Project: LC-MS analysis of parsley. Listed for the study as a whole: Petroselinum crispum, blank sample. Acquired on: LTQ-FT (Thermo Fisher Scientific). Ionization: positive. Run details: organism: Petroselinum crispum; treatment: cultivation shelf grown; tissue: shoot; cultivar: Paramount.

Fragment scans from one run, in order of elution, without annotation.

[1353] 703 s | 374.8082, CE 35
189.9949 224
191.1031 1000
204.9448 84
222.1826 464
222.9639 955
228.1245 264
231.9658 75
248.0132 481
259.3120 83
290.1971 93
290.9466 414
328.9982 57
356.1579 96
357.2163 86

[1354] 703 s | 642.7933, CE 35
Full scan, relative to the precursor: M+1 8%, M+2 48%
222.9937 63
335.6818 67
390.8184 73
412.1696 31
456.8232 105
458.0207 78
458.9863 185
474.7092 257
496.1338 32
557.2663 52
558.0931 168
558.8298 1000
596.0173 72
596.6385 145

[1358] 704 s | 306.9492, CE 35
222.9639 1000

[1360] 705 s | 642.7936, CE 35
223.0617 149
225.1447 69
335.4119 77
390.8542 86
457.1241 161
458.0266 208
458.9905 566
474.6910 214
481.0671 103
558.6256 1000
559.2890 89
583.8558 92
596.3977 193
597.0953 102

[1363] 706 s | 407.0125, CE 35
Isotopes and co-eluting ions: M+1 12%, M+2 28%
222.9610 1000
259.9629 129

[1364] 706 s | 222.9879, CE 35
94.8602 34
162.9164 455
163.9170 33
204.9374 1000
205.8723 22
207.0925 21

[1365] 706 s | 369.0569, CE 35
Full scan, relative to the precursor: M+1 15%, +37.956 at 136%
191.0749 53
206.8631 52
223.0732 1000
241.1457 30
255.0269 22
280.9495 22
284.9682 109
309.0807 98
309.9712 48
350.2440 28
351.1345 436
352.1909 46

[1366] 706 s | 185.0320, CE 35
166.9339 1000
167.9427 240

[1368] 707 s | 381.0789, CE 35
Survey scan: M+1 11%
195.9706 37
209.0549 32
210.0564 47
222.9574 324
224.0114 21
247.9602 1000
296.8401 131
321.2145 21
336.1837 45
362.0740 79
363.1764 81

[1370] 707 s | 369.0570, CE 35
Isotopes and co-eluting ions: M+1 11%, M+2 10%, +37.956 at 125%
207.1089 37
223.0331 1000
225.0039 27
278.8163 21
285.0411 175
307.9489 21
309.1301 108
310.2039 25
321.9185 25
323.1729 37
350.2420 67
351.1411 324
352.0685 21

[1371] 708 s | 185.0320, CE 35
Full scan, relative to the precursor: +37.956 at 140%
166.9755 1000
168.0033 214

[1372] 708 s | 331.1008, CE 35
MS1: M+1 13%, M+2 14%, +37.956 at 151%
168.8499 30
185.0877 24
212.8885 23
313.0726 539
314.2328 1000

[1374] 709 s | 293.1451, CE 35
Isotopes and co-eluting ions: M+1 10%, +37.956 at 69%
130.0187 45
146.9834 1000
203.1030 26
208.9635 35
275.1136 36

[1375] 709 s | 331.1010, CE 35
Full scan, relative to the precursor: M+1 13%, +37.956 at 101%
212.9019 34
287.1573 23
313.1780 515
314.1119 1000

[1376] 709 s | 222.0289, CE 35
86.0609 35
162.9798 1000

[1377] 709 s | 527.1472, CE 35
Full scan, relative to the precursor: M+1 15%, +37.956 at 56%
240.1580 73
347.1986 112
363.0542 66
364.9428 195
381.1683 924
411.9007 135
428.8290 73
437.1538 320
453.0632 137
467.2892 186
483.2800 104
491.2413 140
509.2205 1000
510.1417 170

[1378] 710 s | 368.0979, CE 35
104.1125 612
184.0759 1000
190.9631 22
198.1080 256
222.0290 59
252.9253 46
265.1707 25
306.2615 28
308.0525 20
309.1888 204
322.0928 94
349.0019 70
350.0987 171
351.1691 49

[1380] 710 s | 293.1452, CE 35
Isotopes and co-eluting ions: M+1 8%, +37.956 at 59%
129.9836 54
147.0424 1000
203.0464 243
208.7971 60
220.9940 23
221.8815 26
233.1282 25
247.2663 20
257.1966 20
275.0738 105
276.0902 46
284.8314 21

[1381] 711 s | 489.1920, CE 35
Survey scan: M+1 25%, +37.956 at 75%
180.9684 105
212.9181 139
267.0020 133
284.9588 382
313.1063 115
338.8841 182
342.9783 647
353.1823 167
356.0085 109
369.0096 194
374.1363 113
384.1496 151
471.1883 1000
472.1640 105

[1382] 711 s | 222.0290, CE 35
86.0610 46
162.8640 1000

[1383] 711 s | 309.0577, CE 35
105.9696 38
126.0403 92
126.9318 22
185.8943 116
196.9825 22
204.0570 1000
223.0934 36
225.0134 81
264.9031 28
291.0303 86

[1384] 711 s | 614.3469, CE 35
204.7757 160
318.9453 147
406.8012 198
429.1264 205
430.1575 1000
445.9384 223
448.0790 192
453.1172 476
466.9263 323
515.9590 347
529.8415 592
540.8083 148
596.0010 300
597.3600 171

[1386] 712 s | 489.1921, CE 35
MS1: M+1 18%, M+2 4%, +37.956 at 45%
259.1550 167
285.0351 549
313.1704 522
338.8778 489
342.3074 186
343.0453 685
353.2237 157
370.0992 363
374.1670 819
381.4495 171
391.0877 224
453.2350 235
471.1097 1000
471.8672 171

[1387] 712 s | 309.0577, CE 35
126.0530 53
185.8045 58
203.9796 1000
213.1962 21
222.8970 62
225.1418 51
291.0657 31

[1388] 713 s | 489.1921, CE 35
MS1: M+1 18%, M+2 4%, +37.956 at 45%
148.0716 1000
343.1095 145
344.0738 139
352.9916 34
357.0154 55
371.2552 77
374.1826 50
388.3386 34
392.1166 83
399.9357 53
413.9451 42
430.7375 47
471.9145 305
473.1410 98

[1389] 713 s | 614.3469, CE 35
305.1656 120
409.9417 114
422.1296 120
438.5190 214
453.2184 375
467.0913 732
468.0607 697
480.8201 252
485.0654 221
495.1321 125
511.5417 407
516.2543 1000
516.9958 197
595.9944 537

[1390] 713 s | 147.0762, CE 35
129.9598 1000

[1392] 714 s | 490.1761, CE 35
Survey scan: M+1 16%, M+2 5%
146.9350 66
148.0806 1000
303.0763 25
309.3122 29
321.1589 27
343.1412 147
343.9973 61
357.1121 32
374.2283 32
392.0118 32
467.9848 28
471.3238 45
472.1241 88
473.1063 47

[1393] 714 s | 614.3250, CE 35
315.0413 355
380.0768 623
429.9954 242
432.3256 333
447.9868 479
452.3463 803
453.0105 309
467.0341 1000
468.0077 303
515.7126 542
524.9578 323
525.6671 294
529.7346 880
596.2375 555

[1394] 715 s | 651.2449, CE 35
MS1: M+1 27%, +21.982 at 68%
204.8611 117
393.0059 162
445.9890 125
485.0458 1000
487.2646 85
500.8265 273
503.9881 160
504.9460 441
512.2838 173
553.8618 122
591.8063 150
614.8901 95
632.7645 191
633.5797 114

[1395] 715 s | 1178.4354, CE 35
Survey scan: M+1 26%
429.0945 246
678.4000 1000
932.7167 204
1021.1819 448
1032.2031 88
1080.9967 695
1129.1056 531

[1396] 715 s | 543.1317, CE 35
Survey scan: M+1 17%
177.0788 88
242.8448 94
273.1468 290
363.0482 673
381.0066 843
396.0372 1000
397.1475 390
410.2557 68
445.1791 363
452.9915 120
482.8783 257
524.4280 168
525.2382 321
525.9687 98

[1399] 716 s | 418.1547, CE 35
129.9820 109
147.9540 1000
319.9156 68
400.2017 29

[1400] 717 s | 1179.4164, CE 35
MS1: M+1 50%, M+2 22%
983.7075 240
1160.2565 501
1161.3086 1000

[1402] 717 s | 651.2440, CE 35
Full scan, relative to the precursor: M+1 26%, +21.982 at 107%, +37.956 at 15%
248.0379 245
405.3827 236
485.0341 509
488.8705 292
494.3556 169
504.0405 727
513.4339 186
552.4619 171
553.1751 1000
561.2761 224
580.6492 173
602.8674 164
615.0857 270
633.3228 228

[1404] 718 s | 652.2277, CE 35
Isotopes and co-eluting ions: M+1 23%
271.1529 56
288.9664 54
307.2380 23
310.3547 27
324.3015 243
325.0598 1000
342.8133 103
468.1331 21
471.7651 71
486.8612 291
504.7361 61
554.0959 21
634.2902 146

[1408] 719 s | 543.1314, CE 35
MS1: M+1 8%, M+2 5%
272.8314 108
299.0624 35
302.8538 27
363.1619 984
381.1701 1000
396.0242 150
423.0874 27
445.2465 75
448.0247 28
455.3062 53
483.2785 24
500.4163 21
525.1661 74

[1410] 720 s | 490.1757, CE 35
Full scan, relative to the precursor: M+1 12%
147.9713 1000
149.1374 41
183.0279 64
345.0750 23

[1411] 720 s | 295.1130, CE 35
130.0612 46
147.9632 1000
235.0162 101
259.0188 26
277.1595 124

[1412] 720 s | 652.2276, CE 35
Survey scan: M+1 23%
258.9229 51
288.7423 168
324.3502 242
324.9609 1000
326.0460 84
342.2408 140
342.9973 237
450.7803 37
472.1464 79
486.7316 314
487.3973 57
504.6055 99
554.9602 67
634.2152 71

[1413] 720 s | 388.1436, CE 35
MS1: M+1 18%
130.0235 108
147.9544 1000
298.0172 303
344.0722 20
370.0380 236

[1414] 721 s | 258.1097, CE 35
103.9718 1000

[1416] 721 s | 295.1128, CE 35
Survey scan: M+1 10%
130.0737 30
148.0266 1000
234.8638 149
259.2545 37
276.9690 165
278.1015 42

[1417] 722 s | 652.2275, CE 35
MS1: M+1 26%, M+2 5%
271.0582 65
288.2454 81
288.9881 95
306.8647 55
324.1752 68
325.0273 1000
343.0153 72
468.6878 41
472.0151 137
486.5123 246
487.2047 71
504.9185 100
505.8730 37
634.0795 132

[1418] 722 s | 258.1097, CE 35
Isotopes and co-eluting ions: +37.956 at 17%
104.0002 1000

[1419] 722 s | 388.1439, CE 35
129.9692 147
148.0089 1000
267.0370 28
267.9986 29
289.8348 27
298.0424 799
320.8547 20
328.2819 20
341.9686 22
370.1507 278

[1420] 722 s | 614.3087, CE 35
350.9915 201
368.9707 194
420.1755 241
437.3553 141
447.4283 114
448.1450 121
452.4090 164
465.8017 279
466.8928 1000
494.9229 458
515.8860 901
551.0864 183
595.5900 516
596.7628 347

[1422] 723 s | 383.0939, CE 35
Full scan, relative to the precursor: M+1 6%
202.9728 94
221.0093 88
224.9766 121
251.2413 57
254.1531 92
261.0999 61
262.9636 204
293.1343 791
305.1868 110
320.9656 480
323.0641 309
339.9809 98
365.0478 1000
365.7893 59

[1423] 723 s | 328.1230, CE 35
120.1206 50
129.9084 53
148.0476 1000
173.2224 49
230.0797 119
237.0341 122
238.1276 671
252.2289 44
268.9621 130
270.2542 67
310.0406 232
311.0998 81
319.1470 101
319.9760 68

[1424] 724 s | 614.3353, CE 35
275.1437 61
306.2871 51
309.7548 61
333.6610 107
376.9586 59
437.1987 64
444.7977 78
448.3828 136
452.0810 126
457.9368 132
466.1769 341
467.1492 1000
516.1403 425
596.5838 266

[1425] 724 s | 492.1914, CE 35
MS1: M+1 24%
147.9448 1000
149.0411 190
183.0566 162
183.9991 50
242.2948 64
297.6786 20
344.9178 95
346.0381 715
395.0812 62
475.1078 53

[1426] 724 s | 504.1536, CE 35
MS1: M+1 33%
148.1193 1000
263.9909 32
320.0109 23
357.1132 253
387.8591 42
406.2910 25
415.4734 30
426.1106 50
460.2285 24
485.3056 40
486.1937 68

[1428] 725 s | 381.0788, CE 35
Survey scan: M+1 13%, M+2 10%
157.8113 53
203.1489 237
214.1129 196
215.1370 60
221.2006 95
254.1226 102
265.1320 58
279.3051 56
287.0040 177
293.2079 1000
321.0872 561
322.8918 217
364.9662 946
366.3811 89

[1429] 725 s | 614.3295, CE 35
432.1646 89
433.0878 99
441.2677 58
443.7381 106
447.4279 161
453.1142 65
466.4013 265
467.0945 1000
480.0276 127
516.0322 192
523.3493 191
541.7939 263
596.1584 152
597.2026 85

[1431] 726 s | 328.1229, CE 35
129.9592 68
148.0361 1000
183.0479 47
223.1992 98
233.2857 50
238.1960 213
253.8098 58
269.2640 116
270.1393 100
271.2126 133
281.9531 61
283.3317 50
297.2296 61
318.9742 591

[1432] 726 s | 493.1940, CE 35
148.0370 1000
148.9618 90
183.0343 182
184.0703 24
344.9106 84
346.0681 273

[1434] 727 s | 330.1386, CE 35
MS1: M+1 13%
101.9169 36
120.0214 82
130.0005 134
148.0523 1000
210.0257 30
223.0329 24
239.0312 83

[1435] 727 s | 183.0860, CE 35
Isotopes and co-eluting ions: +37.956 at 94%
69.0321 38
99.0045 26
111.0109 32
129.0462 118
146.9655 653
164.9846 1000

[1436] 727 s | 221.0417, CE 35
91.8825 75
112.9613 147
148.9369 64
167.0129 149
174.2241 35
186.1735 173
203.0827 1000

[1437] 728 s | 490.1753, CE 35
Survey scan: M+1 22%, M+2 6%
147.9583 1000
149.0326 369
296.3115 27
300.3098 27
318.2578 28
362.2307 59
379.0957 22
392.9931 30
419.1931 29
473.3606 29

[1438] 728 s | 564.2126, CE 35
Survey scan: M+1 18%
163.0259 32
237.0787 22
254.9467 1000
324.8019 39
416.0878 22
416.9599 351
545.7401 21
546.6124 22

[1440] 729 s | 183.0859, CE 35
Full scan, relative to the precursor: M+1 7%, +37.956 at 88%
68.9980 41
98.9843 26
111.0402 40
128.9228 114
146.9852 664
164.9641 1000

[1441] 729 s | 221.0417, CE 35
74.0400 169
112.8922 432
130.8537 39
161.1602 84
162.8631 47
164.9283 157
175.1926 167
192.1923 86
203.1530 1000
204.1676 497

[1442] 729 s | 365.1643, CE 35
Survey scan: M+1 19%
147.0323 128
164.9854 117
182.9616 1000
203.1043 69
236.9933 24
245.0818 38
274.1288 571
275.0753 141
275.7179 20
283.2599 40
305.2027 341
347.1758 76
348.1598 21

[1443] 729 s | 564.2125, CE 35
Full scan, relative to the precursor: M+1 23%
162.8911 38
255.0519 1000
296.2449 22
312.0944 56
325.1055 21
416.9128 473

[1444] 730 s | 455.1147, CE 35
215.2083 64
250.1971 158
292.0741 70
293.0525 930
298.0013 85
357.3087 218
363.2780 1000
364.2907 116
365.3612 81
419.2445 223
437.2850 158

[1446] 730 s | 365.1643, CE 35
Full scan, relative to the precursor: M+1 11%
129.0272 25
147.0134 101
165.0473 132
183.0545 1000
203.0284 42
274.1235 540
275.0463 52
276.1742 21
299.0219 24
305.2451 125
347.2547 59

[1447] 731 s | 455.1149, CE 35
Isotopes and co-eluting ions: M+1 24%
250.1474 82
254.2024 154
257.0811 263
261.0072 160
293.1523 1000
346.9764 206
356.7282 123
358.2717 323
363.1721 314
364.1616 225
395.1485 504
419.3830 307
424.7669 134
436.0902 352

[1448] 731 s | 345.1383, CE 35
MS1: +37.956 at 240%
129.0250 50
147.0393 143
165.0009 162
182.9596 1000
254.0729 38

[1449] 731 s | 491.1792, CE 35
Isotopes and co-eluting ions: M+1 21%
147.9834 1000
148.9606 297
164.0965 29
240.1861 84
254.8947 71
296.3438 98
343.9851 95
362.1555 132
376.2556 30
379.9820 92
385.3611 46
393.0792 83
418.8361 31
473.0346 31

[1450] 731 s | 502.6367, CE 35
292.1304 281
320.1623 1000
341.0382 250
363.8393 392
365.8681 157
366.8755 474
370.7068 147
373.9449 111
393.0425 184
403.8772 365
437.3689 325
444.7555 96
484.0330 416
485.4573 219

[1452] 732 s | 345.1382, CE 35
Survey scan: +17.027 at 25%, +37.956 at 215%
128.9323 34
147.0818 120
164.9398 125
182.9672 1000
254.0758 28
327.2235 22

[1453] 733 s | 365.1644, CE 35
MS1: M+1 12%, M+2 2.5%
204.0657 256
205.0326 76
266.1393 33
274.2739 1000
275.2440 254
276.0531 84
284.2109 40
285.1841 52
304.1451 79
305.2040 262
306.2339 39
320.2216 36
347.3311 142
348.0982 64

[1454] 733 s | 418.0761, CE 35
173.9955 65
199.9020 252
235.2008 32
235.9227 143
253.9605 1000
280.0010 195
292.0106 277
296.1088 69
303.8832 45
322.1234 677
326.9609 30

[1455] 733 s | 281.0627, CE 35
164.9853 28
182.9975 1000
218.1068 47
219.1128 101
221.0936 86
234.9891 22
236.1685 23
239.2355 24
245.0192 39
262.2238 22
263.1203 77
265.1385 36

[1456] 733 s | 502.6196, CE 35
207.9739 108
303.2098 197
319.2372 306
320.0319 890
357.1916 108
374.0395 1000
383.2977 82
403.2720 826
404.1252 474
484.3373 392

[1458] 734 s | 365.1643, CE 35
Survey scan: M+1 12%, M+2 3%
183.1614 190
186.2330 181
203.1679 366
204.1632 511
205.0935 477
237.0031 178
275.2260 1000
276.0488 207
282.9584 120
284.0967 334
304.0244 108
305.1198 618
320.1164 154
347.2367 373

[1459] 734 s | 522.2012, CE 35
147.0383 61
148.0461 1000
165.1968 45
182.9950 823
253.0494 45
294.2863 51
296.2863 46
324.9826 220
329.7247 108
340.0243 387
423.9462 47
486.6782 47
504.4836 187
505.1581 109

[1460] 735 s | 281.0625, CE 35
164.9418 33
182.9797 1000
200.0966 26
218.1543 47
219.1726 127
221.0398 29
235.0374 47
263.1469 68
265.1065 48

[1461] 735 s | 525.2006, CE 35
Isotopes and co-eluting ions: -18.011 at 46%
183.0498 685
224.9144 131
285.7890 213
304.1970 398
330.8919 323
343.0336 230
344.3941 139
353.3658 296
366.6703 646
398.3776 168
427.0040 1000
443.7745 513
479.4306 174
506.8975 616

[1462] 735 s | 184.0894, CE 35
71.0865 28
85.9964 1000
112.0226 55
124.9819 266
129.9649 108
148.0684 496
155.8927 32
166.0215 759

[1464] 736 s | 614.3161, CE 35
324.9077 260
333.3107 108
334.1138 131
390.2986 390
410.2589 244
428.2691 296
443.3268 361
501.1262 58
516.1043 96
541.4528 1000
555.7999 160
568.8267 151

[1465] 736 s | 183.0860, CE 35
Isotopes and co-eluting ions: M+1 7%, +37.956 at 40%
60.0325 139
85.9965 1000
111.8615 20
124.9763 204
129.9925 119
148.0040 468
166.0704 868

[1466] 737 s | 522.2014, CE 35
148.0869 1000
162.9397 39
165.0817 35
183.0785 568
255.1979 70
324.0941 77
325.0942 262
329.3269 48
340.1506 326
374.6815 94
386.2780 35
485.6989 42
503.7144 38
505.0231 96

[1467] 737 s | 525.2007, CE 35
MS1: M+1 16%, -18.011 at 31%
148.1949 176
272.2653 146
299.2390 112
321.1393 279
322.1062 157
324.7607 448
333.0109 102
344.8495 1000
354.3396 250
367.1617 227
405.0360 145
428.8885 623
464.9039 250
507.2838 317

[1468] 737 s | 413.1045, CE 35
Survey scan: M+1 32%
220.9836 899
231.0654 1000
242.1498 122
246.9557 142
248.0528 281
257.1704 99
297.1978 307
302.1969 110
316.0317 244
317.2795 114
321.2472 94
353.2118 236
394.1864 299
394.9882 592

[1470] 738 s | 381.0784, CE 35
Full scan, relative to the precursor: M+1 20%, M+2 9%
147.1076 67
165.1312 63
182.9081 103
189.1472 142
200.9963 122
210.1126 70
219.0648 119
289.3114 253
290.1388 1000
299.9844 59
309.2071 47
356.7602 82
362.6639 135
364.1349 31

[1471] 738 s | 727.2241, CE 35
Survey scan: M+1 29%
565.3120 1000
669.6772 268

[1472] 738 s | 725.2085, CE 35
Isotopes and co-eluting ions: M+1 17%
351.3518 231
367.1185 208
375.0734 429
379.0774 864
543.4938 558
614.3679 1000
664.0245 699

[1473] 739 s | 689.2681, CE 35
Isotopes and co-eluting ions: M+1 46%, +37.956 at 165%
354.7542 78
376.2593 33
407.4849 25
419.2352 22
437.2198 33
461.1793 32
495.2403 697
509.3108 29
527.1226 27
557.3738 82
671.3437 1000

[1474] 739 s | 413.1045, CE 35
177.0660 68
220.1017 129
220.9873 1000
230.9619 486
248.0719 363
248.8300 61
307.2731 221
315.3889 67
316.3212 60
325.1008 65
352.9431 520
369.1230 251
394.6714 280
395.3431 372
